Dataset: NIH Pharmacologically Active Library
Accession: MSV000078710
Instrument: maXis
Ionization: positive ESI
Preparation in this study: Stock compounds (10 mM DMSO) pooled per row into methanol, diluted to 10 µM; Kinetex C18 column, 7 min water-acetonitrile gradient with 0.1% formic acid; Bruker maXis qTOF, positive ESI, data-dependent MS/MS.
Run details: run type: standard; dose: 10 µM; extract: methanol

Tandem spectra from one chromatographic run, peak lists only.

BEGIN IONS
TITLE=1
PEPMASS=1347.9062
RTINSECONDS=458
685.435 100
686.439 48
687.442 10
688.439 3
END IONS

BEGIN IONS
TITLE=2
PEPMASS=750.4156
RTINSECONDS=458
145.101 10
219.092 10
331.126 10
371.914 10
387.203 11
388.217 13
441.284 13
487.177 12
631.425 14
632.429 13
653.302 12
685.429 55
686.418 10
693.252 13
693.344 18
694.352 14
695.355 11
696.351 10
709.377 100
710.378 76
711.373 61
712.382 45
END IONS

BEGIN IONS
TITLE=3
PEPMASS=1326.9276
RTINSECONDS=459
306.901 7
333.986 8
374.863 8
383.167 7
437.313 7
439.204 35
495.264 100
496.262 43
497.273 12
549.013 8
551.327 51
552.327 39
553.333 9
607.390 97
608.395 40
609.386 15
609.420 7
610.387 8
663.449 99
663.569 9
664.452 46
665.444 22
END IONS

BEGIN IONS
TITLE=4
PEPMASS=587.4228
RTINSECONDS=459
143.013 85
158.096 81
178.170 69
226.950 64
266.981 54
268.948 58
269.870 68
270.200 66
272.988 64
284.810 68
300.077 58
419.228 64
445.294 97
456.655 58
457.178 81
501.379 88
503.574 78
504.209 68
518.752 86
519.258 100
542.411 68
551.361 68
END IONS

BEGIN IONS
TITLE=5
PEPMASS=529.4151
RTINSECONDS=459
122.102 86
167.994 82
212.160 64
229.144 66
233.093 74
233.154 66
235.142 82
238.213 100
297.216 92
313.163 94
329.159 80
349.155 70
401.206 86
437.238 74
462.993 72
482.474 78
483.392 72
511.281 64
525.838 66
526.341 96
526.436 72
527.365 88
END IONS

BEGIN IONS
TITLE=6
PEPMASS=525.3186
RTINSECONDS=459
143.016 39
199.171 43
228.759 40
229.156 89
252.101 45
253.868 43
270.311 42
271.281 53
275.120 100
276.124 42
277.247 45
333.067 33
337.187 54
419.269 41
442.393 42
466.073 42
472.384 43
481.386 37
506.208 33
510.534 43
523.322 47
523.388 43
END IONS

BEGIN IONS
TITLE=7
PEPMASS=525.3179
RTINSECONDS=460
122.095 64
155.102 53
160.947 68
179.104 54
223.111 51
274.223 65
275.111 100
300.857 43
377.272 47
387.218 47
393.190 48
407.225 47
410.263 56
453.043 51
481.274 72
482.289 72
483.350 49
486.382 52
505.806 57
506.446 46
523.214 39
523.410 59
END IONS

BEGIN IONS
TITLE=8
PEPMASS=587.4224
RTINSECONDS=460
133.081 48
141.106 61
185.887 54
193.198 60
200.869 49
210.133 79
279.911 49
306.152 60
310.177 57
324.210 57
361.184 70
363.283 52
367.139 76
479.449 76
489.349 57
519.260 100
540.582 73
541.443 61
543.399 52
545.355 55
584.874 51
585.471 55
END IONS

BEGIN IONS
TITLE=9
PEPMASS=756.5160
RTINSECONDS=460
94.067 20
96.045 26
109.105 21
216.923 21
221.091 18
537.394 21
552.344 20
648.428 22
666.297 19
680.723 20
685.437 100
686.176 21
686.434 85
695.343 21
695.608 19
696.360 29
699.477 19
711.372 33
712.386 46
713.400 28
731.449 20
735.826 20
END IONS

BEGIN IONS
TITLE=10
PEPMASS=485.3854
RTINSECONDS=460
93.969 22
194.911 22
205.008 16
218.130 17
247.900 15
261.790 22
277.811 19
280.008 22
297.017 17
312.273 21
312.826 18
339.172 15
348.249 15
371.250 15
387.018 17
394.138 28
423.367 16
440.340 19
441.172 17
463.957 15
483.371 15
485.382 100
END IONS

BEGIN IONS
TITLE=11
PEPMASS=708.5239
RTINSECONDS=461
184.890 10
195.047 11
307.089 10
325.196 11
327.077 14
375.222 10
383.135 24
439.204 84
440.213 46
441.209 13
445.748 13
495.266 100
496.262 41
547.960 11
551.324 54
552.321 33
553.342 18
607.390 59
663.450 24
687.457 18
691.922 11
705.485 13
END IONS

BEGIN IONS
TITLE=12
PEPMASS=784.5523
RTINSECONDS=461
107.071 7
108.067 6
112.047 5
112.062 6
122.097 100
123.096 24
124.045 6
124.086 25
125.090 7
158.971 5
296.218 5
371.231 5
383.140 6
439.200 9
495.259 10
496.271 8
551.332 9
607.383 7
608.385 6
685.430 6
686.464 7
781.517 5
END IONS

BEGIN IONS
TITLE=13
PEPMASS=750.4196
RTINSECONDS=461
94.089 7
177.120 6
209.124 6
388.213 10
418.234 6
437.230 6
487.166 10
551.035 7
583.873 7
653.320 10
685.433 28
686.433 19
693.351 25
694.345 12
695.324 8
695.331 16
696.370 7
709.376 100
710.386 55
711.374 64
712.382 21
713.385 13
END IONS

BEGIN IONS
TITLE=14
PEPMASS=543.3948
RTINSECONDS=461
78.037 85
115.076 78
208.954 98
224.063 80
231.137 75
243.076 71
254.093 67
264.123 69
278.156 82
325.185 71
341.389 100
363.874 71
383.113 71
400.760 71
407.920 87
409.179 76
468.745 80
496.135 58
497.368 60
500.364 80
513.264 100
540.351 85
END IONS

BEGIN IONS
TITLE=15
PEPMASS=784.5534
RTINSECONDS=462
92.054 2
107.075 6
119.062 3
122.097 100
123.094 18
124.088 13
184.888 3
226.962 3
383.136 5
439.199 9
440.210 3
440.758 2
468.706 3
495.264 12
496.272 6
497.273 4
551.336 3
552.325 3
607.378 4
608.389 4
663.463 3
779.845 3
END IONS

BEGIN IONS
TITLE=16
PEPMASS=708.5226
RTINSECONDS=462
141.104 13
345.161 12
363.172 23
383.139 40
384.141 19
439.204 86
490.177 14
495.263 85
495.346 12
496.271 27
498.056 16
524.352 11
551.327 100
552.325 18
607.394 50
608.395 24
656.851 11
663.445 21
663.466 24
664.466 19
694.332 12
705.484 16
END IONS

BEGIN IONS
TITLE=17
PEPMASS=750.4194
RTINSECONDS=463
129.982 6
219.101 7
227.947 7
271.076 7
331.138 9
335.086 7
378.200 6
387.207 8
441.273 12
525.309 7
685.436 27
686.435 21
692.404 7
693.349 23
694.336 11
695.348 11
696.355 9
709.377 100
710.382 63
711.379 41
712.375 35
713.380 10
END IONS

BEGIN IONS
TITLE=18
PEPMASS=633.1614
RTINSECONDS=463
123.124 34
151.017 25
151.052 36
184.887 32
211.060 24
214.130 25
225.041 25
268.999 26
283.063 30
285.009 26
346.779 26
365.216 25
524.411 25
549.442 25
550.156 29
551.511 26
563.373 31
572.026 30
596.492 30
603.420 28
631.409 100
631.429 37
END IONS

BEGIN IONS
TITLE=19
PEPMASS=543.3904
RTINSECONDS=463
117.091 29
121.112 25
128.128 31
135.003 31
177.152 27
196.027 29
215.069 36
307.173 31
311.022 23
330.200 39
331.043 26
349.185 30
381.233 31
385.289 26
412.091 26
459.241 25
509.815 24
533.295 32
540.554 26
541.424 24
541.475 29
543.385 100
END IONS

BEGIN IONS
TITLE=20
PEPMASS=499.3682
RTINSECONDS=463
108.086 71
143.014 61
143.860 63
158.966 63
159.111 100
182.898 66
184.942 71
218.127 86
238.134 100
243.859 59
252.876 63
280.211 81
316.232 98
346.242 64
353.191 68
371.254 81
427.241 64
445.479 86
482.163 59
483.287 68
497.276 71
497.332 61
END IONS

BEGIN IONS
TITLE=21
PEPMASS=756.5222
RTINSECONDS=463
61.041 14
94.066 42
95.070 18
222.054 15
494.173 15
535.310 14
607.382 21
663.458 14
679.762 14
685.426 52
686.428 49
687.448 18
696.346 35
699.334 14
711.399 27
712.382 100
713.398 27
713.456 15
752.960 15
753.006 15
753.473 22
753.531 15
END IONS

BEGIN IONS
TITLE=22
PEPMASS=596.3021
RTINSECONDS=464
138.002 36
159.071 13
261.111 10
275.171 10
309.132 18
331.199 11
363.173 10
385.149 18
441.213 73
442.219 25
442.263 10
449.070 10
497.279 100
498.281 26
499.305 10
515.340 10
515.557 12
517.624 12
538.802 11
576.849 11
593.439 10
594.414 12
END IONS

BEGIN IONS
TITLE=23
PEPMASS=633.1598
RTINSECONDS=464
159.968 19
186.031 18
207.031 21
225.038 20
243.123 18
275.708 19
281.054 20
282.054 17
286.011 19
287.015 35
288.024 18
301.065 20
327.050 17
349.178 18
355.060 20
384.325 17
417.185 17
478.970 18
543.390 26
631.411 26
631.430 18
633.155 100
END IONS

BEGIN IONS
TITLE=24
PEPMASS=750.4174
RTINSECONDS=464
117.094 7
333.063 6
336.072 6
387.235 6
410.085 6
453.353 6
487.172 7
495.265 9
521.219 11
607.390 7
653.309 7
685.433 22
687.407 8
693.340 30
694.355 15
695.336 6
709.381 100
709.492 8
710.382 43
711.378 54
712.382 22
713.389 8
END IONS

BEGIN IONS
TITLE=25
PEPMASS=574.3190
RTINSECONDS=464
100.022 32
116.016 100
117.017 17
147.117 31
235.050 16
242.986 27
259.171 17
291.120 18
299.049 14
305.075 20
347.177 43
361.134 23
362.136 16
365.219 16
375.078 15
417.199 22
431.138 15
445.194 98
446.200 24
487.207 32
543.268 46
544.273 23
END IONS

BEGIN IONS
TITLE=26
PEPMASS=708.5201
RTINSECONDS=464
133.098 19
163.075 21
184.899 18
383.142 42
384.135 37
438.154 18
439.199 100
439.239 20
494.261 18
495.265 80
496.268 31
497.271 19
551.326 63
552.339 29
589.291 17
607.391 53
608.399 40
663.462 47
664.455 19
669.464 31
687.471 20
706.945 19
END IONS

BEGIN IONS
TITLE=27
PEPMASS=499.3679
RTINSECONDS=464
100.947 25
129.064 23
141.069 27
158.958 24
174.092 25
184.891 24
202.132 21
215.072 24
251.044 25
251.132 21
256.755 25
279.186 21
297.947 21
354.715 21
369.203 21
370.199 21
395.874 28
443.197 22
496.308 26
497.309 30
497.432 22
499.363 100
END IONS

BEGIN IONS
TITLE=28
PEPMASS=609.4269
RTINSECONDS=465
144.106 100
150.141 55
177.168 55
260.064 76
283.036 55
285.143 71
291.109 74
299.058 78
326.000 69
329.116 52
370.377 57
371.166 72
400.979 59
404.971 66
407.184 53
441.234 60
454.290 55
509.366 74
545.275 81
606.333 79
607.387 95
607.892 74
END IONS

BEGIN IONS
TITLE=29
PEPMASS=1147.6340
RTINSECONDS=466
100.022 16
116.018 62
147.118 11
347.178 19
368.147 28
369.142 24
389.137 9
403.240 18
431.138 18
445.194 26
446.204 16
459.302 10
487.205 14
518.246 22
543.267 85
544.268 22
545.276 12
574.312 100
575.312 39
576.317 23
597.295 13
657.148 9
END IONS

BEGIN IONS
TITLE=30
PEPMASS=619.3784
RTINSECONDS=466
116.017 100
147.116 24
148.128 21
173.953 22
189.177 24
214.981 24
242.982 30
259.167 25
312.082 46
342.225 22
347.181 35
361.143 35
368.134 35
382.163 27
403.239 29
445.202 40
446.199 30
524.353 27
538.050 23
543.262 22
617.433 33
617.470 36
END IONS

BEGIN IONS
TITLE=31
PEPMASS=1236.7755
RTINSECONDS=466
85.115 15
116.017 28
116.032 13
316.168 13
347.182 12
361.139 11
369.160 12
417.213 12
431.134 25
445.208 20
469.806 12
488.212 13
543.269 36
544.271 29
574.310 82
574.384 13
575.313 35
596.296 100
596.361 16
597.292 46
598.286 20
728.508 13
END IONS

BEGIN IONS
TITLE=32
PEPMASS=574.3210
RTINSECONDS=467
98.993 13
116.018 100
147.117 22
235.053 19
242.987 26
259.170 24
291.113 22
299.048 27
305.072 29
345.164 12
347.173 19
361.139 26
362.141 18
389.129 19
431.152 13
445.193 43
446.201 24
447.198 14
487.205 16
537.314 25
543.268 28
544.272 22
END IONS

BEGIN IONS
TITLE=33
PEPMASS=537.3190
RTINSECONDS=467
98.956 70
119.081 71
166.026 65
193.865 75
270.286 78
282.879 62
284.035 58
288.159 77
313.706 84
314.691 75
319.803 62
326.385 68
329.086 100
381.825 78
396.917 64
429.173 78
449.226 59
467.226 77
480.252 65
489.028 61
535.154 62
535.523 67
END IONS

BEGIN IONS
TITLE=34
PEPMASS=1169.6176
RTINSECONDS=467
226.951 11
259.166 11
329.243 11
335.290 10
342.759 9
354.906 10
415.776 12
497.297 10
503.385 10
504.429 10
507.298 9
507.362 10
596.090 10
596.293 100
596.853 11
597.294 75
598.285 10
644.566 11
674.599 10
683.801 9
685.462 10
692.819 10
END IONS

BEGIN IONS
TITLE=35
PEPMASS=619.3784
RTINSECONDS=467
116.015 59
132.060 55
236.157 79
243.018 56
279.226 55
285.150 69
358.345 56
363.180 56
364.209 54
403.239 56
407.265 73
417.186 61
445.194 59
499.315 62
519.034 58
543.924 100
546.671 90
576.716 58
577.301 65
602.219 55
610.801 58
616.520 82
END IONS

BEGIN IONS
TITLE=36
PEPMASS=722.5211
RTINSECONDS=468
250.946 7
253.196 7
317.110 7
329.236 7
384.135 6
437.717 7
439.208 12
486.413 7
495.265 28
496.264 11
551.342 9
607.323 7
607.385 12
608.393 7
663.462 12
682.131 10
685.436 100
686.433 27
686.865 7
719.496 8
720.168 7
720.974 7
END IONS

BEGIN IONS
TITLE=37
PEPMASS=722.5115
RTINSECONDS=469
140.962 6
148.126 6
210.184 7
226.956 5
267.166 6
396.801 7
400.736 6
433.277 6
440.204 7
443.235 6
455.355 5
495.267 18
496.270 8
525.465 6
551.315 8
607.390 11
612.893 7
663.464 7
685.432 100
686.448 12
719.486 6
720.968 6
END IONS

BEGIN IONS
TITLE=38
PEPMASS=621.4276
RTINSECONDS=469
109.105 59
115.076 68
150.932 43
201.157 48
229.099 41
242.952 48
296.321 44
311.282 47
316.851 49
327.119 58
329.235 43
341.352 41
355.273 42
390.342 52
448.290 55
470.009 42
485.219 57
543.390 45
614.579 43
618.359 44
618.443 77
619.395 100
END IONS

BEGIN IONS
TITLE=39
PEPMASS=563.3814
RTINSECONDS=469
82.906 84
198.080 74
206.945 68
221.153 75
229.928 82
248.167 81
276.978 84
283.257 70
347.432 82
354.175 79
367.002 88
369.140 68
393.229 77
414.174 75
439.200 74
474.455 100
519.383 67
526.423 68
547.438 67
551.324 77
560.395 65
560.444 75
END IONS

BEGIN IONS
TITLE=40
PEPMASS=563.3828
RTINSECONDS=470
158.966 35
181.161 39
184.876 47
216.068 36
218.159 41
239.083 37
251.848 39
270.858 41
291.962 36
324.858 36
406.297 38
411.307 39
418.198 39
428.208 39
447.258 51
516.334 43
520.344 40
525.419 39
532.826 48
561.120 35
561.394 100
561.861 49
END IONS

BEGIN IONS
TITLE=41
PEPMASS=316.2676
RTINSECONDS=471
149.040 23
151.091 21
162.841 22
174.091 23
211.100 28
217.143 22
220.047 25
228.094 21
230.156 25
232.042 21
236.150 23
242.186 20
245.175 21
248.766 23
271.227 20
286.228 37
287.220 22
287.254 19
293.034 26
300.233 100
301.095 21
301.240 58
END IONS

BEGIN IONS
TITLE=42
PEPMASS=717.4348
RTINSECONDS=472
99.100 14
151.118 15
193.150 22
243.126 18
329.247 25
385.137 15
439.199 28
441.212 15
479.789 14
496.853 17
497.276 100
498.275 41
499.118 16
551.313 23
569.182 16
661.360 19
678.382 18
713.718 16
714.474 21
714.952 15
715.432 16
715.788 15
END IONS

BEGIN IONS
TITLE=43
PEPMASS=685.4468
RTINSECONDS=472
134.955 77
230.115 62
262.115 62
274.783 59
366.369 62
371.242 72
440.207 98
480.504 57
496.267 80
537.080 63
554.345 68
586.217 63
587.514 63
596.099 63
597.927 65
651.379 66
659.031 60
671.748 60
677.916 65
682.421 100
683.423 63
683.444 62
END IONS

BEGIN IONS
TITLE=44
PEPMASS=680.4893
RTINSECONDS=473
161.134 17
374.309 18
375.311 15
383.135 32
384.333 16
435.263 19
439.201 89
440.208 20
495.264 100
496.270 40
551.322 96
552.320 52
552.367 16
607.389 44
608.390 18
648.999 15
658.515 16
677.406 19
677.467 15
677.869 18
678.087 18
678.446 16
END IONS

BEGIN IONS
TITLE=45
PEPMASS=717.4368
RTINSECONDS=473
137.099 11
150.128 11
164.144 10
228.166 9
249.039 9
337.036 12
351.756 12
372.294 13
384.864 11
403.358 11
409.481 11
409.767 11
441.197 9
474.281 13
478.299 13
497.277 100
498.281 13
500.275 9
521.348 10
568.347 11
713.490 11
717.444 17
END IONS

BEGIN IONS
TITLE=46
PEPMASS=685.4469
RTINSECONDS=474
195.175 64
251.111 62
313.209 62
329.250 66
351.081 52
458.409 53
488.570 56
523.344 99
543.752 52
553.338 83
583.356 82
591.317 64
598.885 59
605.970 56
626.921 67
664.997 59
670.947 56
671.181 54
682.458 89
682.598 59
683.412 100
683.889 59
END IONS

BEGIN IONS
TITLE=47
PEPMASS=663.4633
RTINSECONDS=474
161.131 13
167.107 12
216.135 14
217.842 13
307.105 25
313.199 12
327.077 29
383.138 38
385.141 14
399.311 13
439.199 55
440.201 27
441.212 17
456.923 14
495.263 100
496.269 39
551.332 70
552.337 15
553.315 13
607.384 25
608.294 12
661.454 25
END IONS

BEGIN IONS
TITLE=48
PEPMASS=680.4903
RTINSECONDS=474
79.958 17
186.885 17
354.943 16
383.142 34
403.362 15
439.201 39
495.260 100
496.251 23
496.296 18
496.340 15
497.274 20
521.318 17
551.326 50
552.314 24
607.392 31
608.400 19
664.444 14
669.439 19
673.679 14
677.170 14
677.430 21
678.459 15
END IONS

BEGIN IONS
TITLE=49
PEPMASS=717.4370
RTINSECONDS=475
151.108 27
184.882 21
193.162 48
202.183 24
284.861 25
287.760 23
317.206 21
377.895 21
439.217 24
461.786 22
497.274 100
498.281 80
499.287 30
507.298 22
528.261 22
546.005 25
551.768 22
563.334 21
685.414 29
714.465 59
714.910 26
715.486 38
END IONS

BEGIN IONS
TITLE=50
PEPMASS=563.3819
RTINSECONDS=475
109.099 31
111.112 23
139.071 28
177.048 27
186.977 22
236.135 30
237.100 32
313.178 30
314.154 22
335.895 28
439.413 26
477.829 23
485.368 28
520.354 39
525.853 28
536.674 29
560.395 30
560.541 31
561.380 83
561.401 40
561.410 57
563.377 100
END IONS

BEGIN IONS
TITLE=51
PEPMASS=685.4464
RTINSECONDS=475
121.099 32
134.011 47
137.130 32
160.024 30
185.885 35
186.123 36
328.113 34
331.216 32
383.190 30
385.152 30
429.350 35
497.285 30
509.257 31
510.254 30
535.881 31
564.813 35
583.327 43
649.305 30
661.936 31
679.487 33
683.440 100
683.606 32
END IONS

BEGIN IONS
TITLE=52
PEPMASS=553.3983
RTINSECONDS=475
120.080 28
177.093 27
184.881 20
187.078 22
202.140 21
205.961 23
235.139 22
281.147 26
290.176 20
299.929 30
307.107 23
313.177 44
323.124 23
341.117 23
401.214 22
424.304 22
434.346 22
513.408 21
548.673 20
550.623 100
551.330 78
551.626 28
END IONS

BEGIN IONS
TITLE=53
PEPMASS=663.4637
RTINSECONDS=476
129.988 40
218.909 26
260.067 24
334.904 29
361.248 21
363.218 25
372.939 23
383.137 45
384.150 27
392.929 30
395.807 29
439.201 42
440.207 35
455.299 22
463.293 23
495.268 80
496.271 50
525.355 25
551.329 100
576.867 26
634.458 23
661.492 22
END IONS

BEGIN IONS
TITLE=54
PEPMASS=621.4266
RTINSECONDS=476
147.913 34
173.117 37
175.136 38
177.165 42
184.895 39
206.953 32
216.908 31
249.133 34
340.347 50
343.079 34
371.242 40
446.311 40
455.199 46
511.268 35
548.342 41
570.860 32
579.337 46
603.351 50
618.387 36
618.547 34
619.882 34
621.419 100
END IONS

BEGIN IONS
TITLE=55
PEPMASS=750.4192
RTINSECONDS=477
331.146 4
366.724 4
422.261 4
447.142 6
449.141 5
487.186 5
490.203 6
521.214 4
523.206 4
631.415 9
653.329 5
666.183 4
693.344 22
694.353 11
695.349 13
696.351 9
709.285 6
709.375 100
710.384 51
711.373 59
712.378 20
713.385 5
END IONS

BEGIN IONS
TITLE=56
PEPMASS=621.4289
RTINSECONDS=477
150.124 57
171.067 51
220.177 59
242.958 51
259.178 54
271.196 57
285.728 62
313.177 55
320.358 55
340.358 100
412.365 57
554.216 59
561.432 53
569.330 58
569.876 53
572.445 53
581.471 53
583.464 68
603.415 58
618.364 74
618.463 57
619.351 53
END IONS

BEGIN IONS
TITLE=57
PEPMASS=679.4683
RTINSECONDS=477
129.895 32
184.025 33
225.041 31
241.066 38
243.175 31
271.015 33
383.139 34
395.173 31
400.142 31
439.201 94
492.829 32
495.259 91
509.285 33
551.318 100
552.325 34
574.385 34
607.380 59
663.438 46
663.709 31
676.423 35
677.408 38
677.463 54
END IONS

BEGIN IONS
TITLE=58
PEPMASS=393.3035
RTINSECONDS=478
64.001 7
91.054 7
96.033 7
107.077 7
132.082 6
138.008 6
141.118 9
149.023 100
149.134 7
150.026 28
165.988 8
167.031 6
188.106 6
206.041 7
262.744 8
281.175 15
282.170 8
308.024 6
379.169 7
379.324 8
391.203 6
393.298 11
END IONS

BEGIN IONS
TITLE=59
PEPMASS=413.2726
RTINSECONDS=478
107.085 29
121.083 31
148.123 23
155.966 42
160.115 25
165.068 32
170.997 26
171.015 35
189.017 28
189.059 36
229.144 35
273.064 26
280.137 31
284.226 35
297.813 22
301.142 100
302.146 90
325.156 27
327.191 31
356.246 38
411.041 26
413.276 39
END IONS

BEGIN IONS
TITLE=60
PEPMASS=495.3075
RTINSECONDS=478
64.007 83
77.883 100
124.085 72
134.107 81
163.128 74
171.002 71
171.184 70
199.138 67
205.205 68
222.903 90
229.208 75
249.105 68
258.180 75
287.784 68
317.660 70
318.791 94
318.881 72
412.507 74
440.440 71
475.283 68
485.153 78
493.305 99
END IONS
